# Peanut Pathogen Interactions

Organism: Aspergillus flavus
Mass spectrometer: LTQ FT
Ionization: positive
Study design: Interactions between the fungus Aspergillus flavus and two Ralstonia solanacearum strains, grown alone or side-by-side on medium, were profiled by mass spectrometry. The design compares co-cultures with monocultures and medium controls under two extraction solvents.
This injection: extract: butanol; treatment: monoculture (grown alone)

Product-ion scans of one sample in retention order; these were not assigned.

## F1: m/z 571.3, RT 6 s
305.2|0.05,
371.1|0.06,
384.1|0.04,
406.2|0.07,
407.4|0.13,
408.2|0.43,
412.2|0.08,
429.1|0.06,
435.3|0.05,
443.3|0.06,
471.2|0.06,
483.4|0.05,
499.2|0.12,
500.3|0.05,
508.2|0.04,
509.3|0.04,
511.2|0.07,
524.8|0.13,
525.7|0.09,
526.3|0.19,
527.4|0.06,
534.3|0.05,
535.3|0.08,
542.2|1.00,
543.3|0.34,
552.2|0.40,
553.2|0.46,
554.1|0.07

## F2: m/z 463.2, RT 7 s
199.1|0.15,
215.0|0.10,
241.0|0.23,
243.1|0.05,
245.0|0.23,
337.1|1.00,
377.2|0.20,
445.2|0.04

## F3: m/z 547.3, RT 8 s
375.2|0.10,
405.1|0.05,
412.1|0.12,
476.3|0.06,
487.2|0.09,
501.3|0.05,
503.2|0.07,
504.2|0.05,
519.2|1.00,
528.5|0.13,
529.2|0.29

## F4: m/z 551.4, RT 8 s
199.0|0.16,
215.1|0.07,
227.1|0.05,
243.1|0.08,
259.2|0.05,
271.1|0.17,
287.1|0.33,
303.2|0.10,
331.2|0.11,
425.2|1.00,
426.2|0.15,
465.2|0.83,
466.3|0.13,
479.2|0.06,
507.3|0.07,
533.1|0.10

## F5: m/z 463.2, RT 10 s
199.0|0.14,
215.1|0.09,
241.1|0.19,
243.1|0.05,
245.0|0.19,
337.1|1.00,
377.1|0.19,
417.1|0.04,
444.2|0.05,
445.1|0.11

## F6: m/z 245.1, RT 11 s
85.9|1.00,
93.0|0.08,
111.9|0.16,
113.0|0.17,
114.8|0.06,
159.1|0.06,
163.2|0.11,
171.0|0.15,
174.9|0.05,
177.1|0.13,
183.1|0.06,
185.1|0.20,
191.2|0.07,
198.1|0.10,
199.0|0.10,
200.1|0.12,
201.3|0.24,
210.3|0.14,
213.1|0.12,
214.0|0.37,
215.1|0.05,
217.1|0.22,
226.2|0.14,
227.1|0.53,
231.1|0.05,
245.1|0.05

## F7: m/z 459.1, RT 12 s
264.0|0.12,
287.1|0.17,
317.0|0.10,
327.2|0.14,
338.2|0.11,
355.1|0.12,
367.1|0.12,
371.2|0.10,
379.1|0.14,
384.3|0.15,
385.1|0.10,
390.2|0.11,
391.1|0.27,
397.1|0.11,
398.4|0.10,
399.2|0.23,
401.1|0.15,
402.2|0.10,
403.2|0.14,
412.1|0.20,
413.2|0.35,
414.2|0.29,
415.2|0.30,
417.3|0.37,
423.3|0.12,
431.2|0.13,
440.2|0.92,
441.1|1.00

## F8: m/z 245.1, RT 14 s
84.9|0.05,
86.0|1.00,
100.2|0.07,
116.0|0.05,
119.9|0.20,
131.9|0.08,
155.2|0.05,
170.9|0.24,
179.2|0.18,
181.2|0.07,
182.9|0.14,
185.0|0.29,
199.1|0.20,
201.0|0.06,
203.1|0.07,
212.0|0.08,
213.1|0.22,
217.0|0.91,
221.5|0.16,
226.0|0.71,
227.1|0.65,
228.9|0.22,
230.8|0.06,
236.0|0.18

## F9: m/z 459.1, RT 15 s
296.1|0.07,
327.1|0.13,
338.2|0.08,
339.2|0.07,
343.2|0.07,
360.2|0.08,
367.0|0.09,
369.1|0.07,
379.1|0.12,
384.3|0.10,
385.2|0.06,
386.3|0.07,
397.0|0.09,
398.1|0.08,
399.1|0.29,
400.1|0.08,
403.1|0.08,
412.2|0.16,
413.2|0.18,
414.2|0.17,
415.2|0.16,
417.2|0.08,
423.3|0.08,
431.2|0.10,
440.2|0.65,
441.2|1.00,
442.1|0.08,
449.3|0.06

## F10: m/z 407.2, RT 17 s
168.0|0.11,
196.1|0.07,
212.0|1.00,
229.8|0.09,
252.0|0.06,
351.0|0.16,
363.2|0.10,
368.9|0.05,
389.1|0.06

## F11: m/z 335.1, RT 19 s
159.0|0.10,
306.0|0.93,
307.0|1.00,
317.2|0.15,
320.0|0.82

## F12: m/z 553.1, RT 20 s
199.1|0.09,
271.0|0.10,
287.1|0.18,
288.1|0.09,
331.1|0.08,
354.1|1.00,
362.1|0.12,
408.1|0.16,
425.2|0.23,
426.3|0.54,
427.3|0.10,
453.2|0.15,
465.3|0.19,
466.2|0.41,
467.2|0.18,
478.3|0.07,
481.1|0.08,
495.3|0.22,
506.3|0.09,
507.3|0.21,
508.3|0.18,
509.2|0.17,
516.9|0.16,
520.3|0.11,
524.2|0.10,
534.3|0.55,
535.1|0.37,
543.6|0.09

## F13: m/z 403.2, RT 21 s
128.0|0.19,
133.1|0.15,
161.0|0.10,
180.9|0.77,
221.0|0.93,
227.1|0.15,
234.1|0.14,
281.0|0.23,
283.2|0.21,
288.1|0.25,
289.1|0.13,
295.0|0.17,
325.0|0.11,
329.0|0.37,
331.1|0.09,
343.1|0.20,
345.2|0.09,
356.4|0.11,
357.1|0.21,
359.1|0.35,
367.1|0.13,
371.2|0.14,
374.4|0.10,
375.0|0.39,
377.1|0.09,
384.2|0.98,
385.1|1.00,
386.3|0.18

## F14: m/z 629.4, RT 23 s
407.2|0.08,
409.2|0.06,
456.3|0.07,
459.2|0.10,
474.4|0.11,
496.1|0.06,
507.1|0.13,
508.3|0.09,
513.4|0.07,
555.2|0.13,
568.2|0.07,
569.2|0.11,
570.3|0.16,
571.3|0.09,
582.4|0.11,
583.4|0.07,
584.4|0.28,
585.3|0.15,
592.4|0.11,
593.2|0.06,
596.4|0.10,
599.2|0.07,
600.2|0.08,
601.3|0.06,
609.8|0.06,
610.5|1.00,
611.5|0.46,
620.0|0.11

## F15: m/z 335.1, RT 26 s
159.0|0.07,
306.0|0.90,
307.0|1.00,
316.2|0.05,
317.2|0.13,
320.0|0.69

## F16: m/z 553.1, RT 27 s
199.1|0.16,
200.1|0.11,
271.0|0.13,
287.1|0.32,
288.1|0.16,
332.3|0.09,
354.1|1.00,
355.1|0.15,
362.2|0.15,
408.2|0.15,
425.2|0.34,
426.2|0.78,
427.3|0.12,
447.2|0.09,
453.2|0.13,
465.3|0.22,
466.2|0.70,
467.2|0.22,
481.1|0.14,
495.2|0.27,
506.2|0.10,
507.2|0.19,
508.2|0.38,
509.2|0.22,
517.1|0.20,
520.4|0.13,
534.3|0.56,
535.1|0.52

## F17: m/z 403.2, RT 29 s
128.0|0.14,
132.9|0.12,
161.0|0.12,
181.0|0.89,
220.9|1.00,
227.0|0.23,
238.9|0.11,
281.0|0.25,
283.2|0.26,
288.1|0.32,
289.1|0.15,
295.0|0.22,
325.0|0.10,
328.4|0.13,
329.0|0.35,
343.1|0.19,
345.2|0.13,
357.1|0.27,
358.4|0.11,
359.1|0.28,
367.1|0.10,
371.2|0.12,
374.9|0.47,
379.3|0.12,
384.2|0.80,
385.1|0.97,
386.2|0.18,
393.4|0.12

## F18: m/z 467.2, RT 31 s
245.0|0.39,
272.1|0.06,
284.1|0.05,
325.2|0.31,
377.2|0.16,
379.2|0.06,
381.2|0.10,
385.1|0.05,
386.0|0.06,
387.1|0.05,
392.2|0.05,
393.1|0.16,
403.1|0.09,
404.1|0.08,
405.2|0.06,
406.3|0.06,
407.2|0.09,
420.2|0.17,
421.2|0.11,
422.2|0.13,
423.2|0.10,
434.3|0.11,
435.3|0.21,
437.3|0.07,
448.2|0.39,
449.2|1.00,
450.3|0.09,
457.3|0.07

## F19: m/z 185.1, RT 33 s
69.9|0.14,
84.7|0.12,
105.0|0.71,
109.9|0.04,
111.9|1.00,
123.0|0.48,
125.8|0.24,
139.0|0.40,
149.0|0.04,
152.4|0.06,
153.1|0.06,
155.1|0.07,
157.0|0.55,
167.0|0.76,
168.1|0.97,
171.4|0.10,
176.2|0.08,
181.0|0.09,
185.0|0.10

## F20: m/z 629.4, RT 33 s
390.4|0.10,
407.2|0.20,
441.2|0.11,
459.3|0.11,
474.1|0.16,
507.2|0.15,
508.2|0.19,
513.2|0.12,
540.2|0.12,
554.2|0.11,
555.2|0.22,
556.2|0.11,
566.2|0.12,
569.2|0.12,
570.3|0.41,
571.5|0.10,
582.3|0.17,
583.2|0.15,
584.3|0.56,
585.3|0.23,
592.3|0.32,
596.4|0.13,
598.6|0.11,
601.2|0.10,
610.3|1.00,
611.2|0.78,
612.3|0.26,
619.5|0.14

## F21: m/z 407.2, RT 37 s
168.0|0.11,
196.1|0.06,
212.0|1.00,
229.8|0.08,
252.0|0.06,
349.1|0.04,
351.0|0.16,
363.1|0.11,
368.9|0.05,
389.1|0.07

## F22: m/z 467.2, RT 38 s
245.0|1.00,
272.1|0.05,
325.1|0.20,
377.3|0.10,
381.2|0.06,
384.9|0.04,
386.0|0.05,
392.1|0.05,
393.1|0.10,
394.2|0.05,
403.1|0.07,
404.2|0.04,
407.1|0.06,
420.2|0.09,
421.1|0.09,
422.2|0.07,
423.2|0.07,
434.2|0.06,
435.2|0.14,
448.2|0.25,
449.2|0.72,
450.1|0.09,
457.5|0.08

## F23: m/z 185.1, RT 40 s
57.8|0.09,
80.9|0.06,
87.1|0.07,
96.8|0.06,
104.0|0.18,
105.1|0.63,
111.9|0.50,
113.8|0.19,
123.1|0.28,
124.1|0.04,
125.1|0.15,
125.9|0.38,
127.1|0.09,
128.0|0.04,
137.0|0.07,
138.8|0.06,
143.0|0.09,
148.1|0.17,
152.0|0.09,
155.0|0.22,
157.0|1.00,
167.2|0.97,
168.1|0.87,
171.1|0.22,
174.9|0.06

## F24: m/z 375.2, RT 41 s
160.9|0.04,
180.1|0.04,
193.0|0.20,
219.9|0.17,
221.0|0.32,
233.9|0.05,
249.1|0.11,
260.3|0.11,
260.9|0.40,
275.1|0.05,
285.0|0.06,
291.1|0.07,
300.1|0.07,
301.1|0.05,
317.2|0.10,
318.1|0.08,
319.1|0.09,
328.3|0.10,
329.1|0.13,
330.1|0.06,
331.1|0.11,
339.1|0.38,
346.9|0.12,
356.4|0.34,
357.2|1.00,
358.2|0.08,
359.2|0.08,
359.9|0.05

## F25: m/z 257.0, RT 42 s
88.0|0.28,
102.0|0.10,
116.1|0.08,
117.0|0.06,
123.0|0.07,
137.2|0.06,
140.0|0.20,
181.1|0.08,
182.9|0.06,
184.1|0.16,
184.9|0.16,
186.1|0.07,
196.1|0.16,
197.0|0.38,
198.1|0.09,
203.1|0.06,
210.0|0.20,
211.2|0.14,
213.2|0.11,
214.2|0.17,
215.0|0.14,
220.2|0.06,
225.1|0.12,
228.2|0.10,
229.0|0.23,
238.1|0.41,
239.1|1.00,
240.1|0.35

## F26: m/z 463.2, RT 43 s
199.0|0.12,
215.1|0.10,
245.1|0.08,
268.1|0.07,
282.1|0.21,
332.1|0.06,
337.1|1.00,
338.2|0.17,
349.1|0.06,
377.2|0.22,
378.2|0.06,
383.1|0.10,
384.0|0.06,
385.0|0.08,
389.1|0.07,
391.1|0.07,
407.2|0.06,
417.1|0.16,
418.1|0.07,
419.2|0.17,
420.2|0.08,
427.2|0.08,
431.2|0.15,
432.2|0.05,
435.2|0.12,
445.2|0.56,
446.1|0.34,
447.2|0.06

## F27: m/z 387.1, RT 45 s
197.1|0.04,
205.0|0.08,
217.1|0.11,
223.0|0.05,
265.0|0.25,
274.1|0.07,
279.0|0.23,
287.0|0.09,
288.1|0.12,
289.1|0.04,
297.1|0.05,
312.4|0.07,
313.1|0.35,
326.3|0.05,
327.1|0.06,
331.1|0.09,
340.3|0.06,
341.1|0.11,
343.1|0.13,
350.2|0.06,
351.1|0.08,
355.2|0.05,
359.0|0.24,
368.4|0.22,
369.1|1.00,
370.1|0.16,
377.5|0.05

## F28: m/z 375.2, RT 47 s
179.9|0.05,
193.0|0.22,
219.8|0.15,
221.0|0.36,
227.2|0.05,
235.1|0.07,
243.1|0.06,
249.1|0.08,
255.2|0.06,
260.9|0.60,
270.3|0.04,
300.1|0.08,
313.3|0.06,
314.4|0.05,
317.2|0.11,
318.2|0.12,
319.0|0.10,
328.3|0.08,
329.2|0.13,
331.2|0.16,
339.0|0.35,
345.3|0.05,
347.1|0.13,
356.3|0.20,
357.1|1.00,
358.3|0.10,
359.4|0.07,
375.0|0.05

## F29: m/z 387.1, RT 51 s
199.1|0.05,
205.1|0.10,
217.1|0.11,
223.1|0.05,
256.2|0.05,
265.1|0.25,
270.2|0.05,
274.2|0.06,
279.0|0.24,
287.1|0.07,
288.1|0.12,
291.1|0.05,
297.1|0.05,
312.3|0.08,
313.1|0.31,
315.0|0.05,
327.1|0.06,
331.1|0.08,
340.4|0.07,
341.2|0.12,
343.1|0.13,
351.2|0.09,
355.1|0.05,
359.1|0.20,
368.4|0.22,
369.1|1.00,
370.2|0.14,
377.6|0.06

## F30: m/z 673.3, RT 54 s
335.0|0.11,
478.2|0.10,
491.1|0.12,
503.2|0.15,
509.1|0.15,
510.2|0.21,
530.3|0.11,
531.1|0.22,
552.7|0.13,
585.3|0.12,
598.3|0.10,
599.3|0.12,
626.6|0.11,
627.4|0.11,
628.3|0.23,
629.3|0.22,
630.1|0.10,
635.5|0.24,
636.5|0.16,
637.2|0.15,
640.5|0.15,
641.4|0.13,
643.3|0.12,
645.3|0.15,
654.3|1.00,
655.2|0.90,
656.2|0.18,
663.3|0.13

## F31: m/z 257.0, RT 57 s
88.0|0.41,
102.0|0.15,
115.9|0.13,
123.0|0.08,
140.0|0.26,
181.0|0.07,
182.9|0.12,
184.0|0.19,
185.1|0.15,
186.2|0.13,
187.2|0.07,
195.0|0.09,
196.2|0.18,
197.2|0.31,
201.1|0.07,
203.1|0.13,
210.1|0.12,
211.1|0.16,
212.2|0.08,
213.0|0.11,
214.1|0.15,
215.0|0.14,
221.1|0.10,
225.1|0.16,
229.0|0.39,
238.0|0.45,
239.1|1.00,
240.2|0.36

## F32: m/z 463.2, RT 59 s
199.0|0.15,
215.1|0.12,
266.1|0.07,
268.1|0.10,
282.1|0.20,
337.1|1.00,
338.2|0.13,
349.1|0.09,
375.2|0.07,
377.2|0.23,
382.9|0.10,
384.0|0.08,
385.0|0.09,
391.2|0.07,
403.2|0.07,
407.2|0.08,
417.1|0.13,
418.2|0.09,
419.2|0.23,
420.1|0.08,
427.2|0.07,
431.3|0.18,
432.3|0.07,
435.2|0.11,
445.2|0.60,
446.1|0.37,
447.2|0.07,
454.5|0.08

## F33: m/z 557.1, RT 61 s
369.1|0.08,
375.1|0.64,
376.3|0.12,
387.3|0.16,
392.5|0.09,
394.1|0.10,
403.1|0.13,
411.1|0.10,
426.1|0.12,
441.1|0.07,
451.1|0.28,
458.2|0.07,
494.5|0.07,
497.4|0.10,
510.3|0.07,
511.4|0.10,
512.3|0.18,
513.2|0.15,
521.3|0.13,
524.2|0.10,
525.1|0.10,
528.3|0.30,
538.2|1.00,
539.2|0.59,
540.3|0.09,
542.6|0.11,
547.5|0.08,
548.5|0.07

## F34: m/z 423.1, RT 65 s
147.0|0.13,
226.1|0.20,
240.1|0.07,
261.1|0.08,
321.1|0.35,
322.1|0.61,
323.1|0.11,
348.2|0.11,
349.2|0.12,
350.2|0.09,
363.2|0.07,
365.1|0.80,
366.1|0.07,
367.1|0.10,
376.2|0.18,
377.1|0.34,
378.3|0.14,
379.2|0.25,
386.2|0.10,
387.1|0.10,
390.2|0.07,
391.2|0.27,
393.2|0.13,
395.1|0.08,
404.2|0.58,
405.1|1.00,
406.2|0.51,
413.4|0.07

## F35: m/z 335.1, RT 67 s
306.0|0.71,
307.0|1.00,
308.0|0.30,
317.1|0.16,
318.1|0.06,
320.0|0.63,
321.0|0.26

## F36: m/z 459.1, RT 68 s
177.0|0.08,
265.0|0.05,
287.2|0.06,
309.1|0.08,
312.1|0.06,
327.1|0.05,
328.1|0.05,
353.1|0.05,
371.1|0.27,
373.0|0.11,
385.1|0.07,
386.2|0.05,
388.3|0.05,
397.1|0.07,
399.1|0.05,
400.2|0.08,
413.1|0.18,
414.3|0.13,
415.2|0.15,
416.2|0.09,
417.3|0.05,
423.3|0.05,
427.2|0.06,
431.2|0.07,
441.2|1.00,
442.2|0.42,
443.1|0.11,
450.4|0.06

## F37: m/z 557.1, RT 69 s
277.1|0.12,
313.3|0.08,
314.2|0.13,
369.1|0.07,
375.1|0.57,
376.2|0.14,
387.2|0.10,
393.0|0.15,
395.1|0.08,
403.2|0.18,
415.1|0.10,
426.1|0.14,
437.1|0.07,
444.1|0.08,
451.1|0.31,
483.1|0.09,
497.2|0.16,
498.2|0.07,
511.2|0.13,
512.2|0.20,
513.2|0.20,
521.4|0.12,
525.1|0.17,
528.3|0.22,
529.4|0.12,
538.2|1.00,
539.2|0.73,
540.3|0.09

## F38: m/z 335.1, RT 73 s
306.0|0.61,
307.0|1.00,
308.0|0.29,
317.2|0.16,
318.1|0.06,
320.0|0.64,
321.0|0.20

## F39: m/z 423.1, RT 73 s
147.0|0.13,
226.0|0.17,
240.1|0.08,
260.3|0.07,
261.2|0.07,
321.1|0.34,
322.1|0.67,
323.1|0.15,
348.3|0.09,
349.2|0.12,
350.2|0.10,
363.2|0.06,
365.0|0.71,
366.2|0.10,
376.2|0.22,
377.1|0.25,
378.2|0.15,
379.1|0.22,
386.1|0.09,
387.1|0.09,
390.3|0.10,
391.2|0.26,
393.1|0.14,
395.2|0.10,
404.2|0.60,
405.1|1.00,
406.2|0.46,
413.5|0.10

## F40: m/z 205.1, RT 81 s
146.1|0.05,
147.0|0.06,
149.0|0.14,
159.1|0.09,
161.0|0.08,
176.9|0.05,
178.1|0.24,
186.9|0.43,
188.0|1.00

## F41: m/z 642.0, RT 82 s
287.0|1.00,
413.3|0.15,
437.3|0.19,
453.3|0.11,
461.3|0.28,
495.1|0.10,
499.1|0.10,
521.3|0.09,
553.3|0.17,
554.3|0.09,
555.3|0.24,
561.2|0.28,
567.2|0.12,
569.3|0.11,
581.4|0.20,
583.2|0.56,
584.3|0.16,
595.3|0.22,
596.3|0.09,
597.3|0.38,
598.3|0.09,
605.3|0.28,
609.2|0.18,
613.3|0.12,
623.2|0.94,
624.3|0.16,
625.4|0.10,
632.6|0.13

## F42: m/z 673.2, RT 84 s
375.3|0.22,
485.3|0.14,
509.1|0.11,
510.1|0.25,
511.1|0.12,
531.1|0.15,
552.3|0.12,
553.2|0.14,
583.4|0.12,
585.3|0.18,
610.2|0.12,
614.3|0.20,
627.3|0.13,
628.3|0.39,
629.3|0.27,
635.5|0.19,
636.3|0.34,
637.2|0.19,
640.4|0.20,
643.1|0.15,
644.3|0.13,
653.7|0.13,
654.3|1.00,
655.2|0.82,
656.5|0.13,
662.8|0.12,
663.5|0.18,
664.5|0.13

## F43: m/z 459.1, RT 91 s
177.1|0.07,
265.1|0.06,
287.1|0.06,
309.1|0.08,
328.1|0.07,
339.2|0.06,
341.1|0.04,
371.0|0.30,
373.1|0.12,
385.1|0.06,
386.1|0.05,
397.0|0.09,
399.2|0.06,
400.1|0.07,
401.1|0.05,
403.1|0.05,
413.1|0.14,
414.1|0.09,
415.2|0.19,
416.1|0.08,
417.2|0.08,
423.3|0.06,
427.2|0.07,
431.1|0.06,
441.2|1.00,
442.2|0.37,
443.1|0.09,
450.4|0.06

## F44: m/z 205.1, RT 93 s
84.9|0.04,
147.0|0.12,
149.0|0.20,
159.0|0.13,
161.0|0.07,
177.3|0.17,
178.1|0.53,
179.1|0.05,
187.0|0.62,
188.1|1.00,
196.5|0.05

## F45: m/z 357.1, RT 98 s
243.1|0.08,
267.0|0.22,
268.0|0.34,
269.0|0.34,
273.1|0.21,
279.1|0.08,
283.1|0.11,
284.1|0.14,
285.2|0.14,
286.1|0.14,
287.0|0.14,
299.1|0.17,
310.1|0.13,
311.1|0.24,
312.1|0.41,
313.0|0.48,
314.4|0.08,
315.2|0.28,
323.0|0.11,
328.1|0.14,
329.1|0.23,
330.0|0.13,
331.0|0.15,
338.1|0.43,
339.1|1.00,
340.2|0.19,
341.1|0.47,
342.0|0.26

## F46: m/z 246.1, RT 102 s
83.9|0.11,
84.9|0.06,
86.1|0.15,
87.9|0.08,
112.0|0.05,
124.7|0.05,
132.9|0.06,
146.9|0.06,
160.0|0.04,
169.2|0.05,
172.2|0.08,
175.3|0.05,
185.0|0.07,
186.0|0.06,
187.0|0.14,
189.2|0.04,
199.3|0.10,
200.1|0.13,
201.1|0.08,
202.1|1.00,
210.0|0.05,
217.1|0.07,
218.0|0.23,
227.2|0.37,
228.1|0.55,
229.1|0.20

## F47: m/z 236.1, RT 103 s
74.8|0.12,
83.0|0.11,
84.9|0.07,
86.9|0.23,
99.9|0.08,
102.7|0.16,
105.1|0.07,
130.8|0.61,
137.0|0.12,
138.0|0.12,
140.0|0.07,
141.0|0.12,
144.1|0.11,
163.1|0.14,
165.7|0.20,
188.1|0.10,
188.9|0.13,
190.2|0.52,
192.0|0.33,
194.9|0.10,
207.1|0.25,
208.0|1.00,
209.1|0.11,
215.0|0.12,
218.0|0.71,
219.1|0.16,
226.9|0.14,
235.9|0.08

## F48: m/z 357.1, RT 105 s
243.1|0.07,
249.1|0.07,
267.0|0.17,
268.0|0.27,
269.0|0.32,
273.1|0.19,
283.1|0.09,
284.1|0.12,
285.0|0.11,
285.9|0.13,
287.0|0.12,
297.0|0.07,
299.1|0.16,
310.1|0.11,
311.1|0.25,
312.0|0.32,
313.0|0.45,
315.2|0.36,
323.1|0.09,
328.2|0.16,
329.1|0.17,
330.0|0.10,
331.0|0.14,
338.1|0.45,
339.1|1.00,
340.2|0.17,
341.0|0.39,
342.0|0.25

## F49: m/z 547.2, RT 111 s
375.2|0.05,
383.1|0.04,
412.3|0.12,
459.2|0.04,
476.2|0.10,
503.3|0.08,
511.1|0.06,
519.2|1.00,
528.1|0.17,
529.1|0.34

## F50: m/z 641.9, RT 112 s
287.0|0.74,
375.2|0.11,
413.2|0.11,
437.2|0.16,
461.2|0.29,
515.2|0.11,
521.3|0.17,
525.2|0.10,
553.3|0.18,
554.6|0.13,
555.4|0.37,
561.2|0.39,
567.3|0.12,
569.3|0.11,
581.3|0.17,
583.3|1.00,
584.3|0.19,
595.3|0.39,
596.3|0.10,
597.3|0.38,
598.4|0.12,
605.3|0.45,
609.3|0.12,
611.1|0.10,
613.3|0.11,
623.2|0.99,
624.3|0.32,
625.4|0.14

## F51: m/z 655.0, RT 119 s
465.2|0.12,
466.2|0.12,
508.3|0.14,
509.3|0.10,
523.3|0.08,
533.1|0.11,
534.2|0.32,
553.5|0.07,
554.2|0.08,
566.3|0.12,
567.1|0.07,
569.3|0.10,
575.3|0.07,
582.3|0.09,
595.2|0.13,
596.3|0.39,
597.4|0.31,
598.2|0.35,
608.2|0.10,
609.4|0.27,
610.3|0.30,
611.3|0.15,
622.1|0.09,
626.4|0.15,
636.3|1.00,
637.3|0.46,
638.1|0.14,
645.0|0.19
